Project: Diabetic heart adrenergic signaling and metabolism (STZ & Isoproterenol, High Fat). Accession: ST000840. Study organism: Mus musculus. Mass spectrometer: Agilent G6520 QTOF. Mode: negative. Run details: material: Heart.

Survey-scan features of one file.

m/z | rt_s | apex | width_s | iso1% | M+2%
780.014 | 852 | 7.6e2 | 17 | - | -
693.972 | 853 | 6.2e2 | 70 | - | -
644.030 | 854 | 1.3e3 | 15 | 37 | -
637.977 | 854 | 6.5e2 | 14 | - | -
673.358 | 854 | 6.3e2 | 7 | - | -
740.050 | 854 | 6.1e2 | 16 | - | -
566.051 | 855 | 1.6e3 | 11 | - | -
544.053 | 855 | 1.4e3 | 13 | - | -
738.031 | 855 | 1.3e3 | 16 | - | -
548.042 | 855 | 1.2e3 | 13 | - | -
158.926 | 855 | 1.0e3 | 12 | - | -
558.067 | 855 | 8.5e2 | 11 | - | -
1081.113 | 855 | 6.4e2 | 10 | - | -
427.022 | 855 | 6.3e2 | 6 | - | -
688.097 | 855 | 6.3e2 | 9 | - | -
932.630 | 856 | 1.4e3 | 7 | 30 | -
635.967 | 856 | 1.4e3 | 16 | 32 | -
737.038 | 856 | 7.9e2 | 14 | - | -
955.117 | 856 | 7.4e2 | 7 | - | -
933.127 | 856 | 7.2e2 | 8 | - | -
613.985 | 856 | 7.2e2 | 17 | - | -
778.016 | 857 | 9.6e2 | 21 | - | -
700.053 | 857 | 9.3e2 | 15 | - | -
135.896 | 857 | 7.1e2 | 69 | - | -
448.272 | 857 | 6.0e2 | 9 | - | -
263.006 | 858 | 1.1e3 | 50 | - | -
134.049 | 860 | 1.1e3 | 13 | - | -
421.229 | 861 | 9.7e2 | 31 | - | -
1017.960 | 862 | 6.9e2 | 74 | - | -
505.279 | 863 | 7.1e2 | 13 | - | -
347.088 | 863 | 6.9e2 | 30 | - | -
306.077 | 863 | 5.9e2 | 8 | - | -
447.275 | 865 | 1.3e3 | 38 | - | -
1159.993 | 865 | 8.3e2 | 96 | - | -
711.944 | 867 | 7.2e2 | 18 | - | -
470.257 | 867 | 6.4e2 | 27 | - | -
253.020 | 867 | 6.1e2 | 5 | - | -
174.956 | 868 | 1.4e3 | 42 | - | -
116.961 | 868 | 9.0e2 | 18 | - | -
327.025 | 868 | 7.9e2 | 10 | - | -
462.279 | 868 | 7.2e2 | 13 | - | -
312.908 | 868 | 6.7e2 | 13 | - | -
249.041 | 869 | 7.0e2 | 10 | - | -
233.048 | 869 | 6.7e2 | 9 | - | -
268.902 | 869 | 6.2e2 | 12 | - | -
991.954 | 870 | 7.6e2 | 126 | - | -
364.890 | 870 | 7.5e2 | 12 | 51 | -
192.068 | 870 | 6.5e2 | 11 | - | -
442.136 | 870 | 6.4e2 | 31 | - | -
345.090 | 871 | 1.3e3 | 61 | - | -
488.287 | 871 | 8.8e2 | 23 | - | -
617.344 | 871 | 6.6e2 | 19 | - | -
210.999 | 873 | 1.3e3 | 14 | - | -
390.255 | 873 | 9.7e2 | 19 | - | -
268.903 | 873 | 8.5e2 | 18 | - | -
195.907 | 874 | 1.2e3 | 30 | - | -
501.270 | 874 | 9.2e2 | 13 | - | -
939.006 | 874 | 8.3e2 | 12 | - | -
463.277 | 875 | 1.0e3 | 29 | - | -
249.037 | 875 | 8.3e2 | 11 | - | -
673.364 | 875 | 7.8e2 | 27 | - | -
432.265 | 875 | 7.5e2 | 15 | - | -
490.294 | 875 | 6.0e2 | 8 | - | -
257.925 | 877 | 8.2e2 | 19 | - | -
515.288 | 877 | 6.6e2 | 15 | - | -
196.902 | 878 | 1.3e3 | 5 | - | -
255.233 | 879 | 1.4e3 | 66 | - | -
501.272 | 879 | 8.0e2 | 13 | - | -
275.107 | 879 | 7.4e2 | 51 | - | -
635.357 | 880 | 8.5e2 | 58 | 53 | -
448.272 | 880 | 7.6e2 | 15 | - | -
443.135 | 881 | 7.9e2 | 27 | - | -
450.302 | 881 | 6.9e2 | 12 | - | -
517.281 | 883 | 6.3e2 | 22 | - | -
162.840 | 884 | 1.3e3 | 116 | - | -
1009.998 | 884 | 7.7e2 | 27 | - | -
515.278 | 884 | 6.6e2 | 10 | - | -
249.036 | 885 | 6.7e2 | 15 | - | -
263.008 | 885 | 6.2e2 | 7 | - | -
416.268 | 886 | 8.9e2 | 22 | - | -
339.035 | 886 | 7.1e2 | 26 | - | -
581.369 | 887 | 1.2e3 | 73 | 36 | -
138.941 | 887 | 1.0e3 | 63 | - | -
444.239 | 887 | 7.5e2 | 11 | - | -
491.270 | 887 | 7.4e2 | 15 | - | -
195.032 | 887 | 6.7e2 | 23 | - | -
257.820 | 888 | 7.2e2 | 33 | - | -
159.894 | 888 | 6.4e2 | 13 | - | -
325.028 | 889 | 1.4e3 | 13 | 23 | -
434.297 | 889 | 1.2e3 | 33 | - | -
607.383 | 889 | 7.9e2 | 18 | - | -
176.049 | 890 | 8.2e2 | 9 | - | -
204.913 | 890 | 6.8e2 | 57 | - | -
170.833 | 890 | 6.4e2 | 16 | - | -
116.930 | 891 | 1.0e3 | 39 | - | -
463.274 | 891 | 9.6e2 | 5 | - | -
490.294 | 891 | 7.4e2 | 16 | - | -
283.265 | 892 | 1.0e3 | 96 | - | -
233.042 | 892 | 8.2e2 | 8 | - | -
405.156 | 892 | 6.2e2 | 6 | - | -
297.822 | 893 | 8.7e2 | 27 | - | -
448.267 | 893 | 6.3e2 | 5 | - | -
404.231 | 893 | 6.2e2 | 24 | - | -
390.255 | 894 | 1.1e3 | 113 | - | -
488.284 | 894 | 1.0e3 | 42 | - | -
408.278 | 894 | 8.3e2 | 15 | - | -
259.921 | 894 | 6.6e2 | 19 | - | -
515.283 | 895 | 7.6e2 | 6 | - | -
347.212 | 895 | 6.0e2 | 68 | - | -
436.275 | 895 | 6.0e2 | 10 | - | -
156.947 | 896 | 8.5e2 | 39 | - | -
197.808 | 897 | 1.5e3 | 116 | - | -
501.267 | 897 | 1.1e3 | 34 | - | -
939.004 | 897 | 7.3e2 | 9 | - | -
637.356 | 897 | 6.3e2 | 13 | - | -
195.907 | 898 | 1.3e3 | 30 | - | -
459.301 | 898 | 8.3e2 | 8 | - | -
257.927 | 898 | 7.8e2 | 13 | - | -
120.039 | 898 | 7.4e2 | 37 | - | -
233.046 | 899 | 8.6e2 | 9 | - | -
635.363 | 899 | 8.5e2 | 32 | - | -
421.232 | 899 | 6.3e2 | 12 | - | -
711.944 | 900 | 7.1e2 | 4 | - | -
444.242 | 901 | 8.4e2 | 7 | - | -
327.026 | 901 | 7.2e2 | 16 | - | -
176.898 | 902 | 1.5e3 | 103 | - | -
263.010 | 902 | 7.2e2 | 9 | - | -
434.295 | 903 | 1.1e3 | 17 | - | -
249.037 | 903 | 8.3e2 | 6 | - | -
199.807 | 903 | 7.5e2 | 67 | - | -
257.823 | 903 | 6.7e2 | 10 | - | -
423.273 | 903 | 6.3e2 | 27 | - | -
192.069 | 904 | 6.0e2 | 23 | - | -
421.226 | 905 | 8.7e2 | 20 | - | -
459.307 | 905 | 8.7e2 | 70 | - | -
160.842 | 906 | 1.2e3 | 149 | - | -
248.974 | 906 | 7.9e2 | 50 | - | -
161.844 | 906 | 6.0e2 | 29 | - | -
297.824 | 907 | 8.6e2 | 19 | - | -
617.350 | 907 | 7.7e2 | 65 | - | -
132.869 | 907 | 6.7e2 | 65 | - | -
299.820 | 907 | 6.7e2 | 62 | - | -
444.242 | 908 | 7.9e2 | 21 | - | -
476.324 | 908 | 6.9e2 | 34 | - | -
312.907 | 909 | 7.8e2 | 38 | - | -
450.312 | 909 | 7.1e2 | 9 | - | -
504.291 | 909 | 6.3e2 | 8 | - | -
197.958 | 909 | 6.0e2 | 46 | - | -
432.266 | 910 | 8.3e2 | 38 | - | -
211.078 | 911 | 6.2e2 | 26 | - | -
304.168 | 911 | 5.9e2 | 36 | - | -
488.290 | 912 | 8.5e2 | 10 | - | -
195.811 | 913 | 1.1e3 | 91 | - | -
473.282 | 913 | 1.1e3 | 68 | - | -
671.336 | 913 | 6.6e2 | 53 | - | -
475.301 | 914 | 8.5e2 | 31 | - | -
156.946 | 915 | 7.7e2 | 16 | - | -
268.903 | 916 | 1.1e3 | 16 | - | -
405.165 | 916 | 6.9e2 | 10 | - | -
273.885 | 917 | 5.9e2 | 8 | - | -
257.820 | 918 | 7.5e2 | 36 | - | -
477.271 | 918 | 6.7e2 | 7 | - | -
275.106 | 918 | 6.7e2 | 10 | - | -
199.804 | 918 | 6.0e2 | 14 | - | -
405.157 | 919 | 7.0e2 | 15 | - | -
503.277 | 921 | 1.3e3 | 98 | - | -
673.363 | 921 | 8.2e2 | 38 | - | -
448.275 | 921 | 7.4e2 | 14 | - | -
278.153 | 921 | 6.4e2 | 14 | - | -
476.324 | 921 | 6.0e2 | 11 | - | -
116.931 | 922 | 9.3e2 | 27 | - | -
443.137 | 922 | 7.1e2 | 12 | - | -
462.275 | 923 | 8.6e2 | 22 | - | -
515.285 | 923 | 8.0e2 | 34 | - | -
405.162 | 923 | 6.5e2 | 11 | - | -
435.283 | 923 | 1.1e3 | 80 | - | -
959.974 | 924 | 1.3e3 | 163 | - | -
501.265 | 924 | 1.0e3 | 36 | - | -
530.318 | 925 | 6.3e2 | 24 | - | -
1017.961 | 925 | 6.3e2 | 91 | - | -
173.960 | 926 | 9.9e2 | 9 | - | -
339.038 | 926 | 9.8e2 | 42 | - | -
156.947 | 926 | 8.4e2 | 12 | - | -
635.357 | 926 | 8.3e2 | 46 | - | -
273.883 | 926 | 6.1e2 | 10 | - | -
268.900 | 927 | 1.1e3 | 13 | - | -
416.271 | 929 | 1.1e3 | 90 | - | -
297.823 | 929 | 9.9e2 | 24 | - | -
462.277 | 929 | 9.1e2 | 32 | - | -
263.010 | 929 | 8.3e2 | 10 | - | -
255.823 | 929 | 7.7e2 | 61 | - | -
248.974 | 930 | 9.5e2 | 10 | - | -
423.276 | 930 | 7.3e2 | 49 | - | -
617.345 | 930 | 7.0e2 | 28 | 45 | -
259.924 | 931 | 7.0e2 | 36 | - | -
443.132 | 931 | 6.9e2 | 41 | - | -
450.310 | 932 | 7.5e2 | 15 | - | -
513.298 | 933 | 7.7e2 | 21 | - | -
274.054 | 934 | 9.6e2 | 12 | - | -
693.973 | 934 | 6.9e2 | 110 | - | -
828.991 | 935 | 1.1e3 | 182 | - | -
444.241 | 935 | 6.4e2 | 10 | - | -
327.025 | 936 | 9.8e2 | 28 | - | -
263.006 | 936 | 9.0e2 | 32 | - | -
421.229 | 936 | 7.7e2 | 13 | - | -
188.939 | 937 | 8.8e2 | 37 | - | -
209.935 | 937 | 7.8e2 | 39 | - | -
339.033 | 937 | 6.0e2 | 9 | - | -
607.378 | 938 | 7.1e2 | 24 | - | -
211.079 | 939 | 7.5e2 | 15 | - | -
470.255 | 939 | 7.1e2 | 42 | - | -
637.355 | 939 | 6.6e2 | 12 | - | -
273.887 | 940 | 6.0e2 | 15 | - | -
490.297 | 941 | 6.7e2 | 22 | - | -
270.905 | 941 | 6.5e2 | 9 | - | -
405.159 | 941 | 6.5e2 | 28 | - | -
247.043 | 942 | 1.6e3 | 73 | - | -
327.021 | 942 | 6.5e2 | 8 | - | -
463.276 | 943 | 1.4e3 | 50 | - | -
345.091 | 944 | 1.3e3 | 153 | - | -
116.961 | 944 | 1.1e3 | 11 | - | -
116.930 | 944 | 1.1e3 | 14 | - | -
444.245 | 944 | 8.1e2 | 35 | - | -
408.283 | 945 | 1.0e3 | 47 | - | -
275.107 | 945 | 6.2e2 | 21 | - | -
255.234 | 946 | 1.4e3 | 42 | - | -
490.289 | 946 | 6.6e2 | 9 | - | -
132.931 | 946 | 6.1e2 | 12 | - | -
581.367 | 948 | 1.3e3 | 86 | - | -
515.286 | 948 | 9.0e2 | 39 | - | -
297.825 | 948 | 7.9e2 | 7 | - | -
513.291 | 948 | 7.1e2 | 44 | - | -
404.232 | 948 | 6.6e2 | 91 | - | -
447.278 | 950 | 1.5e3 | 15 | - | -
306.076 | 950 | 8.0e2 | 26 | - | -
268.903 | 951 | 1.1e3 | 27 | - | -
459.307 | 951 | 8.6e2 | 48 | - | -
450.304 | 952 | 7.4e2 | 8 | - | -
257.822 | 953 | 7.8e2 | 29 | - | -
445.282 | 953 | 6.3e2 | 8 | - | -
195.033 | 953 | 6.0e2 | 24 | - | -
435.288 | 955 | 1.0e3 | 10 | 41 | -
174.059 | 955 | 7.0e2 | 15 | - | -
505.281 | 956 | 6.5e2 | 15 | - | -
278.154 | 956 | 6.3e2 | 21 | - | -
249.037 | 957 | 7.1e2 | 16 | - | -
477.275 | 957 | 6.1e2 | 8 | - | -
311.907 | 958 | 6.3e2 | 46 | - | -
138.943 | 959 | 9.2e2 | 8 | - | -
347.210 | 959 | 6.6e2 | 41 | - | -
421.228 | 959 | 6.2e2 | 10 | - | -
364.237 | 961 | 8.9e2 | 79 | - | -
233.045 | 961 | 8.2e2 | 6 | - | -
275.221 | 961 | 8.0e2 | 103 | - | -
617.351 | 961 | 7.1e2 | 25 | - | -
462.271 | 962 | 8.9e2 | 6 | - | -
603.962 | 963 | 1.2e3 | 306 | - | -
488.285 | 963 | 1.0e3 | 40 | - | -
274.052 | 963 | 8.6e2 | 31 | - | -
711.941 | 964 | 7.7e2 | 102 | - | -
270.899 | 965 | 9.1e2 | 11 | - | -
673.361 | 965 | 7.8e2 | 42 | - | -
607.380 | 965 | 6.0e2 | 16 | - | -
581.372 | 967 | 1.3e3 | 18 | - | -
501.269 | 967 | 9.8e2 | 28 | 49 | -
491.267 | 967 | 9.5e2 | 65 | - | -
273.885 | 967 | 6.6e2 | 32 | - | -
490.292 | 967 | 6.5e2 | 12 | - | -
938.998 | 968 | 9.6e2 | 367 | - | -
174.959 | 969 | 1.1e3 | 10 | - | -
635.359 | 969 | 9.7e2 | 41 | - | -
505.274 | 969 | 7.2e2 | 13 | - | -
275.108 | 969 | 7.1e2 | 31 | - | -
448.277 | 969 | 6.8e2 | 38 | - | -
418.238 | 969 | 6.1e2 | 12 | - | -
327.023 | 970 | 8.7e2 | 21 | - | -
274.880 | 970 | 7.2e2 | 7 | - | -
263.007 | 971 | 1.0e3 | 41 | - | -
476.332 | 971 | 7.9e2 | 13 | - | -
255.823 | 971 | 7.6e2 | 20 | - | -
347.090 | 971 | 6.8e2 | 20 | - | -
195.907 | 972 | 1.2e3 | 60 | - | -
219.848 | 972 | 9.2e2 | 40 | - | -
462.277 | 972 | 8.9e2 | 12 | - | -
1159.993 | 972 | 7.3e2 | 100 | - | -
459.311 | 972 | 7.0e2 | 6 | - | -
432.267 | 973 | 9.0e2 | 57 | - | -
463.276 | 974 | 1.3e3 | 55 | - | -
312.908 | 974 | 1.1e3 | 73 | - | -
488.289 | 975 | 1.1e3 | 11 | - | -
156.946 | 976 | 1.2e3 | 51 | - | -
488.283 | 976 | 9.7e2 | 11 | - | -
473.283 | 977 | 1.0e3 | 62 | - | -
259.921 | 977 | 8.3e2 | 81 | - | -
673.357 | 977 | 7.5e2 | 6 | - | -
347.215 | 977 | 6.7e2 | 8 | - | -
958.252 | 977 | 6.0e2 | 10 | - | -
459.302 | 978 | 8.7e2 | 16 | - | -
423.278 | 978 | 8.0e2 | 21 | - | -
462.270 | 978 | 7.8e2 | 14 | - | -
503.280 | 979 | 1.2e3 | 20 | - | -
160.841 | 979 | 1.1e3 | 7 | - | -
270.902 | 979 | 1.0e3 | 9 | - | -
278.153 | 979 | 8.2e2 | 31 | - | -
293.892 | 979 | 7.4e2 | 32 | - | -
396.865 | 979 | 6.6e2 | 60 | - | -
120.039 | 980 | 8.0e2 | 25 | - | -
418.240 | 980 | 6.7e2 | 7 | - | -
116.961 | 982 | 1.0e3 | 9 | - | -
366.889 | 982 | 8.6e2 | 16 | - | -
188.940 | 982 | 7.3e2 | 25 | - | -
290.907 | 983 | 8.9e2 | 60 | - | -
249.035 | 983 | 8.1e2 | 12 | - | -
283.267 | 983 | 8.1e2 | 9 | - | -
421.223 | 983 | 6.4e2 | 16 | - | -
515.292 | 984 | 7.8e2 | 32 | - | -
248.974 | 986 | 8.2e2 | 65 | - | -
406.248 | 986 | 6.0e2 | 38 | - | -
176.048 | 987 | 9.2e2 | 13 | - | -
488.291 | 987 | 9.1e2 | 8 | - | -
435.284 | 988 | 1.3e3 | 196 | 32 | -
475.299 | 988 | 6.6e2 | 34 | - | -
637.342 | 988 | 6.1e2 | 16 | - | -
444.243 | 988 | 6.1e2 | 24 | - | -
274.054 | 989 | 1.1e3 | 63 | - | -
156.944 | 989 | 1.0e3 | 9 | - | -
416.272 | 989 | 8.0e2 | 16 | - | -
283.263 | 989 | 7.8e2 | 11 | - | -
327.021 | 989 | 7.7e2 | 18 | - | -
259.920 | 993 | 8.5e2 | 23 | - | -
249.037 | 993 | 7.8e2 | 19 | - | -
270.899 | 993 | 7.4e2 | 11 | - | -
693.969 | 993 | 6.9e2 | 30 | - | -
617.347 | 994 | 7.3e2 | 42 | - | -
513.295 | 996 | 6.8e2 | 19 | - | -
504.301 | 996 | 6.5e2 | 13 | - | -
444.242 | 997 | 7.4e2 | 34 | - | -
673.365 | 997 | 6.0e2 | 22 | - | -
530.318 | 998 | 7.7e2 | 70 | - | -
436.278 | 998 | 6.0e2 | 16 | - | -
503.278 | 999 | 1.4e3 | 85 | - | -
473.277 | 999 | 1.1e3 | 17 | - | -
257.926 | 999 | 9.1e2 | 67 | - | -
141.017 | 999 | 6.7e2 | 46 | - | -
326.027 | 1001 | 6.5e2 | 18 | - | -
132.871 | 1001 | 6.2e2 | 10 | - | -
441.129 | 1002 | 6.0e2 | 8 | - | -
581.369 | 1003 | 1.2e3 | 148 | - | -
488.285 | 1003 | 1.1e3 | 8 | - | -
275.221 | 1003 | 9.7e2 | 23 | - | -
257.819 | 1003 | 7.3e2 | 34 | - | -
211.079 | 1003 | 6.2e2 | 33 | - | -
470.256 | 1004 | 8.7e2 | 29 | - | -
463.272 | 1005 | 1.6e3 | 32 | - | -
176.046 | 1005 | 8.9e2 | 27 | - | -
432.271 | 1005 | 7.6e2 | 15 | - | -
459.307 | 1006 | 9.1e2 | 52 | - | -
505.282 | 1006 | 6.5e2 | 38 | - | -
199.806 | 1006 | 6.4e2 | 75 | - | -
504.298 | 1007 | 7.1e2 | 14 | - | -
255.822 | 1007 | 7.1e2 | 26 | - | -
365.224 | 1007 | 6.7e2 | 34 | - | -
188.940 | 1007 | 6.7e2 | 50 | - | -
195.034 | 1007 | 6.6e2 | 26 | - | -
347.209 | 1007 | 6.2e2 | 6 | - | -
312.907 | 1009 | 1.2e3 | 56 | - | -
174.988 | 1009 | 7.9e2 | 6 | - | -
491.266 | 1009 | 7.9e2 | 6 | - | -
530.317 | 1009 | 6.1e2 | 8 | - | -
235.923 | 1010 | 7.4e2 | 25 | - | -
441.138 | 1010 | 6.0e2 | 4 | - | -
247.043 | 1011 | 1.5e3 | 38 | - | -
462.276 | 1011 | 1.1e3 | 21 | - | -
116.954 | 1012 | 1.5e3 | 34 | - | -
1010.004 | 1012 | 7.9e2 | 143 | - | -
174.956 | 1013 | 1.3e3 | 43 | - | -
488.285 | 1013 | 1.1e3 | 10 | - | -
459.301 | 1013 | 9.4e2 | 11 | - | -
294.890 | 1013 | 7.4e2 | 32 | - | -
607.381 | 1013 | 6.5e2 | 30 | - | -
513.298 | 1013 | 6.0e2 | 15 | - | -
423.274 | 1014 | 7.4e2 | 20 | - | -
505.277 | 1014 | 7.4e2 | 13 | - | -
347.090 | 1014 | 7.2e2 | 27 | - | -
464.274 | 1014 | 6.8e2 | 9 | - | -
530.324 | 1016 | 6.6e2 | 13 | - | -
216.916 | 1016 | 5.9e2 | 27 | - | -
278.154 | 1017 | 6.1e2 | 45 | - | -
249.035 | 1018 | 6.9e2 | 11 | - | -
473.285 | 1019 | 1.2e3 | 21 | - | -
273.885 | 1019 | 7.8e2 | 48 | - | -
515.285 | 1020 | 7.9e2 | 56 | - | -
475.298 | 1020 | 7.3e2 | 31 | - | -
173.958 | 1021 | 1.4e3 | 71 | - | -
197.808 | 1022 | 9.9e2 | 91 | - | -
504.295 | 1022 | 7.0e2 | 11 | - | -
517.285 | 1022 | 6.2e2 | 13 | - | -
260.921 | 1022 | 6.1e2 | 36 | - | -
221.843 | 1023 | 7.0e2 | 47 | - | -
370.870 | 1023 | 6.2e2 | 42 | - | -
